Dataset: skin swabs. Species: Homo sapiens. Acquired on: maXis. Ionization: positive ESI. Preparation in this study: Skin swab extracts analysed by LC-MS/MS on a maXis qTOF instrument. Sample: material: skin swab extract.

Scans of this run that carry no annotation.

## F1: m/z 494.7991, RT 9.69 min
80.9499 50
172.8608 54
180.8699 46
195.0975 46
202.8193 45
213.7883 64
245.8063 45
246.8231 43
268.2709 49
273.8044 45
289.8012 55
312.2548 44
318.7986 100
336.8034 51
363.7867 49
482.8202 54
489.8077 100
493.2210 57

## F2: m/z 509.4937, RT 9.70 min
82.9854 17
99.1147 18
113.1334 15
127.1454 25
224.0183 27
227.2315 18
243.2343 17
254.2543 38
282.2762 50
283.2819 17
287.1775 17
294.0322 25
306.2179 20
320.0095 17
452.1979 18
469.3629 25
469.7932 19
509.4951 100

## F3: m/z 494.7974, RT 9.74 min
185.9896 31
214.2557 23
227.8064 24
246.8166 28
262.8517 24
274.7811 23
298.1102 23
318.7907 37
363.7927 29
369.8069 23
381.8025 25
453.7842 24
469.8017 23
471.7949 100
487.8291 28
489.8048 75
490.7997 25
492.4743 45

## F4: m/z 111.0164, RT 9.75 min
97.0113 100
100.0162 92
111.0176 31

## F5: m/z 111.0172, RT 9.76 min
110.0617 51
110.0746 100
111.0565 54
111.0920 93

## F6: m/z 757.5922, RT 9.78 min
173.1505 30
249.1583 30
283.2653 29
331.9456 31
343.2184 23
407.8652 26
408.8182 22
445.2593 22
573.8010 26
631.5353 25
692.9811 28
700.6636 22
727.5157 100
728.0204 86
728.4976 25
746.4600 32
753.6089 21
756.0248 38

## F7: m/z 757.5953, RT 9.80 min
139.1464 45
171.1730 51
252.8899 42
260.0948 55
283.2608 63
302.9004 44
330.7429 60
389.2513 44
643.5303 97
644.5262 46
727.4882 70
727.9971 100
728.5223 54
754.0576 53
754.4016 43
754.5381 45
755.5075 51
755.5518 67

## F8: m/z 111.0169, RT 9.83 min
110.0602 29
110.0684 35
111.0537 100
111.0942 33

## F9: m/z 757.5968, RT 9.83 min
231.1921 38
235.0884 58
256.1117 71
330.7446 80
330.8476 43
380.2605 58
543.3813 39
617.4122 41
643.5118 47
684.0841 38
727.5027 100
728.0055 43
729.4969 36
745.6317 38
755.3899 47
755.5184 97
755.5695 57
756.0109 87

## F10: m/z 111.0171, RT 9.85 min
88.0039 37
91.0058 56
98.9620 8
111.0204 100

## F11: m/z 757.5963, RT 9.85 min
214.1376 43
256.1600 34
272.1950 46
289.1928 51
321.1910 42
371.7881 34
418.7831 41
429.2875 37
437.2426 53
490.8024 38
584.8517 50
713.6837 50
754.0510 72
754.5417 84
754.8100 46
755.5093 100
755.5674 61
756.0135 45

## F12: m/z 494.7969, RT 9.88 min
246.8108 38
262.8626 39
289.7914 89
297.9552 55
307.8007 38
313.7921 54
318.7984 41
328.1817 57
334.8181 51
375.1483 57
381.7966 39
395.7962 46
413.8049 64
447.7733 38
452.7698 61
465.7864 55
471.7979 100
491.1000 46

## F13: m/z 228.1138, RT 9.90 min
114.9840 82
128.9646 77
135.0179 24
145.9530 51
163.9623 15
182.9584 19
185.2043 71
186.9871 100
211.1219 80

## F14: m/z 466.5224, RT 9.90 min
135.0143 77
190.9083 46
214.2556 91
226.1123 56
242.2776 59
249.0226 58
257.1078 80
260.8330 54
270.3172 50
289.0752 63
295.8352 41
296.3293 56
298.3391 100
313.9203 61
357.9831 36
453.3798 20
464.3081 56

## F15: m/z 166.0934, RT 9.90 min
124.0829 87
125.0837 67
131.0502 83
147.0908 100
149.0789 55

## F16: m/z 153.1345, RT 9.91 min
110.0661 100

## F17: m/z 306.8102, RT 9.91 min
80.9480 100
82.9461 30
138.9075 46
140.9074 37
148.9555 10
245.1207 35
247.7934 16
249.1489 25
250.0674 20
261.8747 33
305.1579 88
305.2325 36

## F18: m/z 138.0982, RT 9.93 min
80.9482 95
120.0843 100
121.0756 50

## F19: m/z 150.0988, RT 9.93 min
110.0833 21
123.1002 25
133.9716 16
134.0757 17
150.1017 100

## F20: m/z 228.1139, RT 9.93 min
90.9769 94
97.1012 44
137.9627 24
147.9513 41
158.9655 100
160.9774 25
172.0788 29
175.9585 40
187.1077 38
197.0974 39
200.9651 28
211.1301 20

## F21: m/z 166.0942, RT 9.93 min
83.0636 28
107.0628 25
120.0868 25
124.0812 56
124.1139 3
125.0841 54
125.1069 17
126.0595 12
148.0874 100

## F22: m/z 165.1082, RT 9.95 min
83.0612 71
107.0576 75
124.0844 59
125.0834 100
148.0840 78

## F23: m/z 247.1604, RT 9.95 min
124.0865 100
125.0848 9
126.9822 3
148.0845 3
156.0763 3
160.0511 3
165.0113 2
165.1119 7
186.0203 3
187.0957 2
187.1174 3
190.1131 3
205.0349 3
205.1382 3
206.1439 13
228.1531 2
228.2285 5
230.0989 4

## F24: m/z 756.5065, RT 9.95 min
158.9698 55
226.9491 100
350.7921 46
362.9344 54
416.8632 40
421.7054 41
431.9032 41
469.7779 51
491.8500 51
511.1304 35
528.3640 44
550.7237 43
571.9100 46
574.3855 58
694.6606 50
703.6411 64
752.7629 41
754.5711 41

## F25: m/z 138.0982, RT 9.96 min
115.9596 75
121.0751 100

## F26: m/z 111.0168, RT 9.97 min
78.0003 2
83.9952 3
87.0037 6
88.0039 14
89.0013 10
90.0063 3
91.0067 8
97.0096 4
97.0275 2
97.9543 3
98.0042 8
98.9604 2
98.9995 2
100.0122 24
101.0118 3
107.0129 2
109.0206 10
111.0203 100

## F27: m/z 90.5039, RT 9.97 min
78.9979 37
85.9301 3
87.0045 38
88.0046 100
89.0016 19

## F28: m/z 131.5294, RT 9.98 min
89.9059 5
92.0062 8
97.0168 7
100.0134 17
109.9118 6
110.0243 9
111.0198 100
112.0186 43
113.9626 22
115.9613 7
116.0726 6
116.9714 17
118.9670 10
119.0061 11
120.0241 8
124.9647 6
126.9614 17
129.9690 6

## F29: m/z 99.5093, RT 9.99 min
76.9311 12
78.0007 34
78.9985 11
82.9953 18
83.9957 12
84.9936 19
87.0055 20
88.0037 100
89.0005 30
89.0148 10
90.0072 9
91.0097 15
92.0243 8
92.9469 22
96.0066 15
97.0100 52
97.9978 13

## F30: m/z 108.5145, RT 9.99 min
77.9986 44
81.9351 34
87.0035 100
89.0049 7
97.0166 15
97.8725 3
98.0111 43
99.9464 29
100.0818 5

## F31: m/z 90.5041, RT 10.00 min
78.9962 34
82.9982 47
87.0047 100
88.0034 63
88.0199 18
89.0000 17

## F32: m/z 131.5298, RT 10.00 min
90.9030 72
105.0111 32
110.0096 44
110.0200 44
111.0202 59
112.0186 100
113.9613 60
117.9546 34
118.9652 22
119.0120 34
120.0335 19
120.9637 35
120.9792 26
126.9605 30
